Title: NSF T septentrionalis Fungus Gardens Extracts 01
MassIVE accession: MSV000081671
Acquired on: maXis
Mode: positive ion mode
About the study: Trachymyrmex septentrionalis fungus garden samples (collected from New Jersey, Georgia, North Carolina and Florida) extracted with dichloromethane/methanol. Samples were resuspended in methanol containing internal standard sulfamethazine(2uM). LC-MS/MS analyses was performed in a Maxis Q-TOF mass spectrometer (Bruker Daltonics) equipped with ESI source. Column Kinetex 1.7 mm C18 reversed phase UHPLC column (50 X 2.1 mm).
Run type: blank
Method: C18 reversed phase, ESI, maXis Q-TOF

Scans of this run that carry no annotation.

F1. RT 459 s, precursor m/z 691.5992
- DOMINANT [>50%]: 395.3244, 551.5021
- MAJOR [15-50%]: 359.3052, 377.3123, 378.2953, 413.3392, 432.1842, 523.4741, 552.5000, 691.5987

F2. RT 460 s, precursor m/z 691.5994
- DOMINANT [>50%]: 377.3148, 523.4660, 551.5048
- MAJOR [15-50%]: 239.2425, 331.3114, 332.3054, 378.2995, 395.3242, 396.3363, 552.5026

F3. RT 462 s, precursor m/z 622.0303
- DOMINANT [>50%]: 622.0278
- MAJOR [15-50%]: 346.1992
- MINOR [4-15%]: 196.8638, 275.0622, 309.0218, 351.3007, 399.1924, 453.1610, 486.2086, 558.0189

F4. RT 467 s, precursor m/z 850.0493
- DOMINANT [>50%]: 807.9991
- MAJOR [15-50%]: 521.4539
- MINOR [4-15%]: 229.1024, 299.2667, 328.2792, 420.1829, 449.2000, 774.4174, 791.4377, 809.0159

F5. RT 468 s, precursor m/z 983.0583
- DOMINANT [>50%]: 922.0173
- MAJOR [15-50%]: 672.6384, 923.0040
- MINOR [4-15%]: 289.1228, 323.0538, 380.8249, 555.2775, 639.7866, 702.4109, 773.0441

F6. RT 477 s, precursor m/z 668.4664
- DOMINANT [>50%]: 351.3018, 369.3094, 632.4459, 650.4494
- MAJOR [15-50%]: 177.9985, 237.2242, 244.1342, 633.4393, 651.4573, 665.5995

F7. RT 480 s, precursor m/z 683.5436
- DOMINANT [>50%]: 353.2659
- MAJOR [15-50%]: 351.3065, 354.2709
- MINOR [4-15%]: 305.3023, 357.2557, 430.1979, 510.4844, 531.3868, 601.2314, 666.3169

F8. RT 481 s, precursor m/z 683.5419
- DOMINANT [>50%]: 353.2638
- MAJOR [15-50%]: 354.2761
- MINOR [4-15%]: 292.1043, 327.2182, 507.0218, 509.4687, 517.4249, 584.4477, 664.5388, 680.5748

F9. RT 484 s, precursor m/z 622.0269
- DOMINANT [>50%]: 622.0304
- MAJOR [15-50%]: 267.9412, 352.2536
- MINOR [4-15%]: 199.0701, 215.0428, 311.1848, 442.2646, 458.9035, 509.4575, 574.5651

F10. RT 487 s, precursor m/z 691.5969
- DOMINANT [>50%]: 377.3166, 523.4746, 551.5072, 552.5110
- MAJOR [15-50%]: 263.2384, 378.2961, 395.3303, 396.3301, 549.4882, 691.5969

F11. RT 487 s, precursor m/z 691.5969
- DOMINANT [>50%]: 377.3151, 551.5037
- MAJOR [15-50%]: 395.3290, 396.3244, 411.3570, 413.3352, 523.4731, 552.5042, 691.5943
- MINOR [4-15%]: 359.3060

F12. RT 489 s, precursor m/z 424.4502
- DOMINANT [>50%]: 424.4503
- MINOR [4-15%]: 246.1883, 268.2634, 317.0570, 353.2294, 422.3763, 422.4676, 422.8882

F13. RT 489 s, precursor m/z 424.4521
- DOMINANT [>50%]: 424.4471
- MAJOR [15-50%]: 305.1553, 317.2040
- MINOR [4-15%]: 242.0406, 279.9624, 307.1337, 366.3658, 372.2209, 405.2654, 422.3754

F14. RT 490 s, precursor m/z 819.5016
- DOMINANT [>50%]: 199.0252, 523.4761, 524.4753
- MAJOR [15-50%]: 184.0673, 451.7569, 688.5682, 698.4449, 730.4233, 768.1329, 816.4207

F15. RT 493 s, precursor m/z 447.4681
- DOMINANT [>50%]: 447.4695
- MINOR [4-15%]: 204.0591, 228.2284, 263.1334, 283.3091, 300.8903, 325.0009, 365.3907, 367.4069, 445.3616

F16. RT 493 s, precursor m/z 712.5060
- DOMINANT [>50%]: 523.4735, 524.4732
- MAJOR [15-50%]: 194.9998, 265.2570, 285.2468, 288.1995, 313.2707, 373.3272, 411.0919, 525.4794

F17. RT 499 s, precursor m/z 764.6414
- DOMINANT [>50%]: 764.6353
- MAJOR [15-50%]: 498.3808, 502.4081, 575.5059, 577.5199, 589.5093
- MINOR [4-15%]: 482.3704, 501.3861, 557.5081, 670.4384

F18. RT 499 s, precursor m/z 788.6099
- DOMINANT [>50%]: 184.0721
- MAJOR [15-50%]: 268.1304, 333.2020, 368.3195, 549.8004, 563.5074, 593.5565, 603.5324, 605.5458, 786.5986

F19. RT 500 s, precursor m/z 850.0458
- DOMINANT [>50%]: 808.0054
- MAJOR [15-50%]: 271.2314, 742.9487, 809.0071
- MINOR [4-15%]: 237.2213, 246.0837, 251.1449, 328.2812, 524.4869, 793.4941

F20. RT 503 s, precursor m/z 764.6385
- DOMINANT [>50%]: 500.3962, 577.5197, 764.6367
- MAJOR [15-50%]: 184.0741, 502.4112, 502.4427, 575.4963, 576.5186, 589.5157, 590.5068

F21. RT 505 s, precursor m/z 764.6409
- DOMINANT [>50%]: 764.6415
- MAJOR [15-50%]: 184.0740, 469.2860, 500.3947, 575.4954, 577.5188, 578.5245, 579.5221, 590.5256
- MINOR [4-15%]: 326.2764

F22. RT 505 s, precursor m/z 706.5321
- DOMINANT [>50%]: 565.5270
- MAJOR [15-50%]: 184.0724, 355.0707, 535.4739, 537.4841, 563.4922, 589.5115, 690.5839, 704.5145, 704.5900

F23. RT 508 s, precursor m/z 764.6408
- DOMINANT [>50%]: 764.6399
- MAJOR [15-50%]: 500.3910, 502.4074, 575.5017, 577.5143, 589.5086, 590.5099, 762.5181
- MINOR [4-15%]: 236.1451, 484.3929

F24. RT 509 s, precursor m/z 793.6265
- DOMINANT [>50%]: 603.5302
- MAJOR [15-50%]: 195.0056, 236.1652, 250.1769, 604.5377
- MINOR [4-15%]: 209.1204, 362.2936, 523.4643, 605.5416, 625.5132

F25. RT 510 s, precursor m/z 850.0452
- DOMINANT [>50%]: 807.9959
- MAJOR [15-50%]: 169.0185, 675.9767
- MINOR [4-15%]: 227.1545, 228.0116, 286.0529, 466.2051, 569.7629, 809.0079, 848.5281

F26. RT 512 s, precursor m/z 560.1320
- DOMINANT [>50%]: 560.1353
- MAJOR [15-50%]: 301.0532
- MINOR [4-15%]: 225.0557, 227.0440, 228.0244, 287.0102, 304.0289, 356.0711, 357.0532, 361.0183

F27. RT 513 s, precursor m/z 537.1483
- DOMINANT [>50%]: 266.9970, 285.0108, 299.0600, 355.0670
- MAJOR [15-50%]: 223.0623, 225.0509, 281.0544, 286.0118, 357.0671, 535.5051

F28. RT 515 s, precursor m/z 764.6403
- DOMINANT [>50%]: 764.6497
- MAJOR [15-50%]: 175.0775, 498.3726, 500.3888, 502.4072, 577.5128, 578.5420, 762.5198, 762.6132
- MINOR [4-15%]: 308.2724

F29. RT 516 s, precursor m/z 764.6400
- DOMINANT [>50%]: 764.6406
- MAJOR [15-50%]: 184.0759, 498.3761
- MINOR [4-15%]: 424.4528, 425.6832, 453.3008, 497.9280, 575.5151, 577.5339, 637.3804

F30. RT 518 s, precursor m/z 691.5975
- DOMINANT [>50%]: 395.3281, 551.5009
- MAJOR [15-50%]: 268.2636, 359.3044, 377.3157, 378.3037, 390.3700, 523.4713, 549.4870, 552.5110
